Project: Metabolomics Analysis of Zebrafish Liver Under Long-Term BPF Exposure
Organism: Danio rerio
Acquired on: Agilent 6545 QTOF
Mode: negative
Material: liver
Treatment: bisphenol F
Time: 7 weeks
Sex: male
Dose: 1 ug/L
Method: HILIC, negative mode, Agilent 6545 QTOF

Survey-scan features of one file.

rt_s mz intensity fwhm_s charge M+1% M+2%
192 157.1 6.6e2 21 - - -
193 103.0 7.5e2 19 - - -
194 462.2 1.3e3 11 - - -
197 89.0 5.7e3 9 - - -
199 219.1 1.5e3 19 - - -
201 437.2 1.4e3 14 1 20 -
201 400.1 7.5e2 18 - - -
202 218.1 1.8e4 18 - - -
202 392.1 1.5e3 20 - - -
202 389.1 9.8e2 19 - - -
204 135.0 6.3e2 9 - - -
204 157.1 5.7e2 11 - - -
205 396.2 6.3e2 10 - - -
206 177.0 7.2e3 19 1 7 -
206 117.0 1.2e3 21 - - -
206 351.0 1.1e3 20 - - -
207 334.1 1.2e3 27 - - -
207 281.0 6.8e2 18 - - -
208 145.0 5.5e3 20 1 7 -
208 73.0 2.6e3 19 - - -
209 160.1 1.4e3 24 - - -
210 127.0 2.5e3 20 - - -
212 369.1 1.1e3 37 - - -
220 326.0 1.6e3 18 - - -
221 152.0 4.8e4 23 1 3 4
230 344.0 2.8e3 18 - - -
230 229.0 7.2e2 16 - - -
231 129.0 2.4e3 21 - - -
231 227.0 1.7e3 18 - - -
231 99.0 1.7e3 18 - - -
231 111.0 8.2e2 18 - - -
232 164.1 2.7e3 15 - - -
232 173.0 1.8e3 20 - - -
233 113.0 9.3e2 23 - - -
233 85.0 5.7e2 15 - - -
234 149.0 6.7e2 27 - - -
236 254.0 6.4e2 16 - - -
240 169.1 1.2e3 21 - - -
242 116.1 4.2e3 10 - - -
242 134.1 5.5e2 6 - - -
243 178.1 1.1e4 10 1 6 -
243 162.1 1.4e3 10 - - -
246 130.1 5.3e3 5 1 7 -
246 353.2 1.1e3 8 - - -
247 707.3 7.6e2 10 1 36 -
248 267.1 6.2e3 9 1 13 -
248 135.0 4.8e3 9 1 7 -
249 470.2 6.3e2 7 - - -
250 160.1 5.0e3 11 1 12 -
250 158.1 4.1e3 11 1 11 -
250 202.1 3.3e3 10 - - -
250 204.1 1.7e3 11 - - -
250 188.1 9.9e2 12 - - -
251 264.1 2.5e3 11 1 15 -
251 144.1 2.2e3 11 - - -
251 248.1 7.3e2 11 - - -
252 670.3 7.3e2 9 - - -
256 320.1 3.4e3 10 1 17 -
261 346.1 1.3e3 12 - - -
263 126.0 1.2e3 11 - - -
263 501.7 6.0e2 8 - - -
264 320.1 5.3e2 8 - - -
265 299.0 3.4e3 18 - - -
265 317.0 1.6e3 20 - - -
265 80.0 1.2e3 21 - - -
267 376.9 6.5e2 15 - - -
270 308.1 2.2e3 6 - - -
270 343.1 5.9e2 5 - - -
272 125.0 6.7e4 21 1 1 3
272 91.0 2.2e3 21 - - -
272 126.0 1.3e3 11 - - -
273 128.0 9.1e3 6 1 6 -
273 196.1 1.2e3 7 - - -
273 277.0 5.5e2 7 - - -
274 315.0 2.3e3 6 - - -
274 144.0 2.1e3 6 - - -
274 306.1 1.8e3 9 - - -
274 150.0 5.2e2 7 - - -
275 189.0 1.5e4 5 1 6 -
275 138.0 8.4e2 7 - - -
276 179.1 8.3e3 7 1 6 -
276 146.0 3.7e3 7 - - -
276 173.1 6.3e2 6 - - -
277 148.0 1.6e3 7 - - -
277 151.0 1.1e3 10 - - -
277 187.1 9.2e2 6 - - -
278 203.1 1.4e3 8 - - -
282 202.1 1.2e3 10 - - -
283 80.9 9.8e3 8 - - -
283 78.9 8.5e3 8 - - -
283 252.9 3.5e3 9 1 12 -
283 272.9 3.3e3 8 - - -
283 270.9 3.3e3 10 - - -
283 140.9 1.2e3 7 - - -
283 142.9 9.1e2 8 - - -
284 254.9 3.6e3 8 - - -
284 332.9 6.5e2 7 - - -
285 137.0 8.1e2 9 - - -
285 330.9 6.1e2 7 - - -
289 146.1 9.8e2 6 - - -
